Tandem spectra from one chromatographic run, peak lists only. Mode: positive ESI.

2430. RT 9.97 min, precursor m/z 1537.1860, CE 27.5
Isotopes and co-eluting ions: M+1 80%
strong (>30%): 184.0741
medium (5-30%): 146.9819 231.2273 665.6212 870.8766 1324.4969

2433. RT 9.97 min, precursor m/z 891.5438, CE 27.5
strong (>30%): 91.9484 91.9544 146.9826 623.5018 755.5250
medium (5-30%): 132.1402 335.6854 558.9478

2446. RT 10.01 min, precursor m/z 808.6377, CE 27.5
strong (>30%): 184.0740
weak (<5%): 86.0967 125.0002 185.0778

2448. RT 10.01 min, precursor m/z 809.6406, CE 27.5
strong (>30%): 184.0740
medium (5-30%): 185.0776
weak (<5%): 86.0966 91.9508 125.0001

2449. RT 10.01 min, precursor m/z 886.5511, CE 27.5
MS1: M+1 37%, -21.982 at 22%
strong (>30%): 86.0967 91.9505 184.0740 283.0192 635.4976
medium (5-30%): 107.9195 146.9826

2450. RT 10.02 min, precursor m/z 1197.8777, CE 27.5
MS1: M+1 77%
strong (>30%): 685.4380
medium (5-30%): 91.9475 91.9538 219.1129 350.0282 373.6671
weak (<5%): 94.0981

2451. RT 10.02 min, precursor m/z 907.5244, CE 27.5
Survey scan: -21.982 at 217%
strong (>30%): 91.9494 286.9915
medium (5-30%): 77.0923 179.0428 340.0772 528.3141 732.5601 739.9231 907.5311

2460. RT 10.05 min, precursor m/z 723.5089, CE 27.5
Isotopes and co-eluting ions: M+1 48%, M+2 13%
strong (>30%): 495.2674 551.3301 607.3928
medium (5-30%): 55.0290 439.2044 663.4558
weak (<5%): 57.0699 60.0560 383.1426

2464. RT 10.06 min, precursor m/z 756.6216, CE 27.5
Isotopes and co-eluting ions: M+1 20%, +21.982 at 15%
strong (>30%): 184.0740 185.0777
medium (5-30%): 91.9514 186.0786
weak (<5%): 86.0967 147.0056 187.0815 318.0714

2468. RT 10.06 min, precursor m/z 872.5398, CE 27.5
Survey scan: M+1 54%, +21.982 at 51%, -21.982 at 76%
strong (>30%): 222.0145 621.4835
medium (5-30%): 91.9493 120.9665 124.0370 146.9827 308.9696 636.6772 752.4813

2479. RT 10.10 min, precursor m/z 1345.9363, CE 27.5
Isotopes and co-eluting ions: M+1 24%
strong (>30%): 495.2668 496.2708 497.2731 551.3299 552.3337 553.3372 607.3925 608.3953 609.4008 664.4592 665.4598
medium (5-30%): 440.2067 441.2105 442.2155 498.2773 554.3403 608.3004 610.3985 663.4511 666.4614
weak (<5%): 372.0862 433.1141 439.2087 463.6643 527.9755 664.3577 976.9154 1286.2823

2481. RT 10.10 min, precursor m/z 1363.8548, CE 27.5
strong (>30%): 701.4130
medium (5-30%): 121.8686 146.9823 241.8360 478.4908 890.9174

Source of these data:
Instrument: Thermo Q Exactive Orbitrap
Run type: pooled QC
Run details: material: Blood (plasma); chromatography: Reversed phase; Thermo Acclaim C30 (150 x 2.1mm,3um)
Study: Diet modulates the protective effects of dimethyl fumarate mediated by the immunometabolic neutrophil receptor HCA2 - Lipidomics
